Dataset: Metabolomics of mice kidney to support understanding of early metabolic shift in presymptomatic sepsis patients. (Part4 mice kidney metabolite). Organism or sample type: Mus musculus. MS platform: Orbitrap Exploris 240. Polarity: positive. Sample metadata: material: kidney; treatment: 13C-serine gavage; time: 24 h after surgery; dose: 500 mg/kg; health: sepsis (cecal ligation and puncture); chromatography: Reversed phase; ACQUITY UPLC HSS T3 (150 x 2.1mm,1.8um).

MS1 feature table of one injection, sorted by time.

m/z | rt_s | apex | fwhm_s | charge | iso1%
175.964 | 72 | 1.5e5 | 3 | - | -
116.071 | 73 | 1.1e6 | 4 | - | -
158.092 | 73 | 9.3e5 | 3 | - | -
176.116 | 73 | 8.1e5 | 3 | - | -
119.118 | 73 | 3.3e5 | 4 | - | -
313.310 | 73 | 2.1e5 | 219 | - | -
112.087 | 73 | 1.4e5 | 4 | - | -
164.109 | 74 | 9.5e5 | 3 | - | -
134.118 | 74 | 8.3e5 | 4 | - | -
247.985 | 74 | 6.9e5 | 3 | - | -
210.134 | 74 | 6.2e5 | 3 | - | -
349.033 | 74 | 5.7e5 | 3 | - | -
153.092 | 74 | 5.0e5 | 3 | - | -
76.076 | 74 | 3.7e5 | 3 | - | -
109.076 | 74 | 3.5e5 | 3 | - | -
239.150 | 74 | 2.9e5 | 3 | - | -
106.086 | 74 | 2.9e5 | 3 | - | -
229.975 | 74 | 2.2e5 | 3 | - | -
264.108 | 74 | 1.1e6 | 3 | - | -
183.086 | 74 | 1.0e6 | 3 | - | -
165.076 | 74 | 4.2e5 | 2 | - | -
232.140 | 74 | 4.1e5 | 3 | - | -
129.055 | 74 | 3.6e5 | 3 | - | -
282.118 | 74 | 2.1e5 | 3 | - | -
262.151 | 75 | 1.2e6 | 3 | - | -
205.068 | 75 | 9.8e5 | 3 | - | -
234.108 | 75 | 4.5e5 | 4 | - | -
160.964 | 75 | 3.3e5 | 3 | - | -
69.033 | 75 | 2.6e5 | 3 | - | -
141.999 | 76 | 1.2e6 | 3 | - | -
123.988 | 76 | 4.0e5 | 3 | - | -
180.087 | 76 | 2.8e5 | 7 | - | -
240.054 | 77 | 3.4e5 | 4 | - | -
258.064 | 77 | 3.1e5 | 3 | - | -
222.183 | 77 | 2.8e5 | 3 | - | -
89.964 | 78 | 5.5e5 | 27 | - | -
203.053 | 78 | 3.4e5 | 3 | - | -
90.091 | 78 | 2.5e5 | 5 | - | -
217.082 | 78 | 1.4e5 | 7 | - | -
119.083 | 78 | 2.9e5 | 3 | - | -
190.107 | 79 | 1.2e6 | 5 | - | -
250.985 | 79 | 4.0e5 | 3 | - | -
233.063 | 79 | 3.0e5 | 4 | - | -
189.016 | 79 | 2.8e5 | 3 | - | -
219.170 | 79 | 2.2e5 | 6 | - | -
156.042 | 79 | 2.1e5 | 5 | - | -
73.028 | 79 | 1.8e5 | 4 | - | -
315.168 | 80 | 1.2e6 | 2 | - | -
244.079 | 80 | 9.5e5 | 3 | - | -
194.102 | 80 | 8.2e5 | 3 | - | -
132.066 | 80 | 4.8e5 | 3 | - | -
260.053 | 80 | 4.1e5 | 3 | - | -
241.129 | 80 | 3.4e5 | 3 | - | -
204.098 | 80 | 3.1e5 | 6 | - | -
115.039 | 80 | 2.8e5 | 3 | - | -
207.098 | 80 | 2.6e5 | 7 | - | -
186.087 | 80 | 2.5e5 | 2 | - | -
158.081 | 80 | 2.1e5 | 3 | - | -
391.009 | 80 | 1.6e5 | 4 | - | -
146.081 | 80 | 1.5e5 | 3 | - | -
204.087 | 80 | 1.5e6 | 3 | - | -
177.087 | 80 | 1.4e6 | 2 | - | -
150.076 | 80 | 1.3e6 | 4 | - | -
426.985 | 80 | 1.1e6 | 3 | - | -
224.993 | 80 | 1.1e6 | 2 | - | -
86.096 | 80 | 9.8e5 | 3 | - | -
139.015 | 80 | 8.9e5 | 3 | - | -
133.050 | 80 | 7.2e5 | 4 | - | -
176.092 | 80 | 7.0e5 | 3 | - | -
186.076 | 80 | 6.6e5 | 3 | - | -
634.997 | 80 | 6.4e5 | 2 | - | -
199.086 | 80 | 4.8e5 | 3 | - | -
262.103 | 80 | 4.4e5 | 3 | - | -
222.097 | 80 | 4.0e5 | 3 | - | -
235.093 | 80 | 3.7e5 | 3 | - | -
169.026 | 80 | 3.7e5 | 3 | - | -
159.076 | 80 | 3.0e5 | 4 | - | -
120.066 | 80 | 3.0e5 | 3 | - | -
258.966 | 80 | 2.9e5 | 3 | - | -
301.189 | 80 | 2.5e5 | 3 | - | -
285.954 | 80 | 2.3e5 | 3 | - | -
144.066 | 80 | 2.3e5 | 3 | - | -
428.986 | 80 | 2.1e5 | 3 | - | -
184.073 | 80 | 2.1e5 | 2 | - | -
116.071 | 80 | 1.5e5 | 3 | - | -
286.962 | 81 | 6.3e5 | 3 | - | -
612.009 | 81 | 4.2e5 | 3 | - | -
138.055 | 81 | 2.5e5 | 3 | - | -
438.037 | 81 | 1.6e5 | 3 | - | -
170.092 | 82 | 1.1e6 | 3 | - | -
262.140 | 82 | 9.7e5 | 3 | - | -
319.161 | 82 | 5.8e5 | 4 | - | -
121.105 | 82 | 3.6e5 | 9 | - | -
69.033 | 82 | 8.5e5 | 3 | - | -
276.167 | 82 | 8.1e5 | 3 | - | -
144.102 | 82 | 6.4e5 | 3 | - | -
264.108 | 82 | 3.4e5 | 4 | - | -
291.130 | 83 | 7.5e5 | 3 | - | -
290.146 | 83 | 3.6e5 | 3 | - | -
192.980 | 83 | 3.1e5 | 5 | - | -
114.055 | 83 | 2.9e5 | 4 | - | -
222.133 | 83 | 1.9e5 | 4 | - | -
117.959 | 84 | 1.4e6 | 9 | - | -
69.137 | 84 | 1.1e6 | 3 | - | -
341.331 | 84 | 1.1e6 | 3 | - | -
172.166 | 84 | 9.8e5 | 3 | - | -
288.248 | 84 | 7.4e5 | 3 | - | -
191.102 | 84 | 5.7e5 | 3 | - | -
275.135 | 84 | 3.8e5 | 3 | - | -
163.133 | 84 | 2.1e5 | 5 | - | -
68.130 | 84 | 2.0e5 | 3 | - | -
68.129 | 84 | 1.4e5 | 3 | - | -
85.028 | 84 | 1.4e6 | 4 | - | -
203.086 | 84 | 9.7e5 | 4 | - | -
279.191 | 84 | 7.5e5 | 3 | - | -
73.969 | 84 | 4.3e5 | 23 | - | -
173.092 | 84 | 2.1e5 | 4 | - | -
134.961 | 84 | 1.9e5 | 6 | - | -
119.959 | 84 | 1.9e5 | 53 | - | -
248.124 | 85 | 5.7e5 | 3 | - | -
69.045 | 86 | 6.8e5 | 5 | - | -
247.042 | 86 | 3.4e5 | 2 | - | -
234.097 | 86 | 1.5e5 | 6 | - | -
76.076 | 86 | 6.5e5 | 3 | - | -
235.092 | 86 | 4.5e5 | 3 | - | -
406.132 | 86 | 1.7e5 | 2 | - | -
114.091 | 87 | 4.4e5 | 5 | - | -
132.102 | 87 | 4.0e5 | 3 | - | -
233.150 | 87 | 3.4e5 | 2 | - | -
252.144 | 87 | 1.5e5 | 2 | - | -
244.079 | 88 | 9.0e5 | 5 | - | -
304.162 | 88 | 7.5e5 | 3 | - | -
186.076 | 88 | 5.4e5 | 5 | 1 | 12
221.113 | 88 | 3.9e5 | 2 | - | -
260.053 | 88 | 3.8e5 | 3 | - | -
205.082 | 88 | 2.6e5 | 3 | - | -
291.155 | 88 | 1.7e5 | 3 | - | -
278.128 | 88 | 1.4e5 | 3 | - | -
71.068 | 88 | 1.4e6 | 3 | - | -
215.995 | 88 | 1.2e6 | 3 | - | -
204.087 | 88 | 1.1e6 | 5 | - | -
285.053 | 88 | 9.8e5 | 3 | - | -
399.108 | 88 | 8.6e5 | 3 | - | -
138.052 | 88 | 7.5e5 | 3 | - | -
161.092 | 88 | 7.3e5 | 3 | - | -
162.076 | 88 | 6.9e5 | 3 | - | -
222.097 | 88 | 6.8e5 | 4 | 1 | 12
231.134 | 88 | 5.2e5 | 3 | - | -
422.099 | 88 | 4.4e5 | 2 | - | -
144.065 | 88 | 3.0e5 | 4 | - | -
331.059 | 88 | 2.4e5 | 2 | - | -
499.208 | 88 | 2.2e5 | 2 | - | -
465.170 | 88 | 2.0e5 | 3 | 1 | 28
168.065 | 88 | 1.8e5 | 5 | - | -
287.053 | 88 | 1.6e5 | 3 | - | -
506.142 | 88 | 1.5e5 | 2 | - | -
120.066 | 90 | 3.8e5 | 3 | - | -
168.087 | 90 | 1.3e6 | 3 | - | -
150.076 | 90 | 7.1e5 | 3 | - | -
204.123 | 90 | 5.7e5 | 3 | - | -
133.050 | 90 | 3.1e5 | 3 | - | -
250.985 | 90 | 2.3e5 | 3 | - | -
218.113 | 90 | 1.9e5 | 3 | - | -
294.118 | 91 | 2.9e5 | 3 | - | -
118.943 | 91 | 1.6e5 | 29 | - | -
273.119 | 92 | 1.8e5 | 4 | - | -
154.059 | 92 | 1.5e5 | 4 | - | -
70.066 | 92 | 1.0e6 | 5 | - | -
192.123 | 92 | 1.0e6 | 3 | - | -
133.074 | 93 | 1.3e6 | 3 | 1 | 6
186.112 | 93 | 1.0e6 | 2 | - | -
204.123 | 93 | 1.0e6 | 2 | 1 | 10
147.076 | 93 | 6.3e5 | 2 | - | -
218.150 | 93 | 5.7e5 | 2 | - | -
162.956 | 93 | 4.9e5 | 3 | - | -
160.097 | 93 | 4.5e5 | 2 | - | -
296.134 | 93 | 4.0e5 | 4 | - | -
249.156 | 93 | 3.0e5 | 4 | - | -
252.163 | 93 | 2.8e5 | 2 | - | -
102.055 | 93 | 2.7e5 | 3 | - | -
166.107 | 93 | 2.6e5 | 2 | - | -
232.001 | 93 | 2.5e5 | 4 | - | -
130.086 | 93 | 2.5e5 | 3 | - | -
232.118 | 93 | 2.5e5 | 3 | - | -
194.048 | 93 | 2.0e5 | 2 | - | -
252.144 | 93 | 1.7e5 | 3 | - | -
163.940 | 93 | 1.7e5 | 3 | - | -
203.223 | 93 | 1.5e5 | 6 | - | -
117.959 | 94 | 1.2e6 | 4 | 1 | 2
143.082 | 94 | 1.0e6 | 3 | - | -
191.103 | 94 | 1.0e6 | 3 | - | -
201.087 | 94 | 7.7e5 | 4 | - | -
249.108 | 94 | 7.2e5 | 2 | - | -
244.166 | 94 | 6.7e5 | 2 | - | -
276.119 | 94 | 3.6e5 | 3 | - | -
148.060 | 94 | 3.3e5 | 3 | - | -
308.134 | 94 | 3.0e5 | 3 | - | -
218.113 | 94 | 2.8e5 | 3 | - | -
172.097 | 94 | 2.1e5 | 3 | - | -
104.071 | 94 | 2.1e5 | 5 | - | -
